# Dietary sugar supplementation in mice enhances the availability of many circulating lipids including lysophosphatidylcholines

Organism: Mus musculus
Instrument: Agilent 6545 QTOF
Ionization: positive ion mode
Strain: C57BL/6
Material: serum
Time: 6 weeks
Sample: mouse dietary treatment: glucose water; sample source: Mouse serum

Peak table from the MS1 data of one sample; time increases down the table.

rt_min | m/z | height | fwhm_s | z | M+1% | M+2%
1.30 | 760.5 | 3.5e2 | 7 | - | - | -
1.30 | 325.1 | 1.3e3 | 4 | - | - | -
1.30 | 1100.3 | 9.3e2 | 5 | - | - | -
1.31 | 233.1 | 8.3e2 | 8 | - | - | -
1.31 | 150.1 | 5.5e2 | 4 | - | - | -
1.31 | 1158.3 | 3.1e2 | 4 | - | - | -
1.32 | 229.1 | 8.6e2 | 4 | - | - | -
1.32 | 174.1 | 6.6e2 | 5 | - | - | -
1.32 | 185.1 | 5.8e2 | 4 | - | - | -
1.32 | 240.1 | 4.6e2 | 9 | - | - | -
1.32 | 211.1 | 3.9e2 | 4 | - | - | -
1.32 | 163.1 | 3.7e2 | 4 | - | - | -
1.33 | 151.1 | 1.7e3 | 7 | - | - | -
1.33 | 169.1 | 1.5e3 | 5 | - | - | -
1.33 | 213.1 | 8.1e2 | 4 | - | - | -
1.33 | 290.2 | 7.8e2 | 4 | - | - | -
1.33 | 179.1 | 7.4e2 | 6 | - | - | -
1.33 | 197.1 | 7.0e2 | 2 | - | - | -
1.33 | 997.3 | 4.8e2 | 3 | - | - | -
1.33 | 208.2 | 3.8e2 | 10 | - | - | -
1.33 | 256.1 | 3.6e2 | 2 | - | - | -
1.34 | 404.2 | 1.3e3 | 5 | 1 | 34 | -
1.34 | 199.1 | 1.1e3 | 5 | - | - | -
1.34 | 156.1 | 9.1e2 | 4 | - | - | -
1.34 | 175.1 | 8.0e2 | 4 | - | - | -
1.34 | 267.1 | 7.4e2 | 4 | - | - | -
1.34 | 183.1 | 7.4e2 | 8 | - | - | -
1.34 | 198.1 | 6.7e2 | 3 | - | - | -
1.34 | 221.0 | 6.6e2 | 3 | - | - | -
1.34 | 365.1 | 6.4e2 | 4 | - | - | -
1.34 | 254.1 | 5.5e2 | 5 | - | - | -
1.34 | 224.1 | 5.4e2 | 5 | - | - | -
1.34 | 201.1 | 3.9e2 | 4 | - | - | -
1.34 | 172.1 | 3.8e2 | 3 | - | - | -
1.34 | 234.1 | 3.7e2 | 4 | - | - | -
1.34 | 269.1 | 3.6e2 | 5 | - | - | -
1.34 | 212.1 | 3.6e2 | 4 | - | - | -
1.34 | 540.3 | 3.6e2 | 5 | - | - | -
1.34 | 171.1 | 3.6e2 | 6 | - | - | -
1.34 | 848.5 | 3.1e2 | 3 | - | - | -
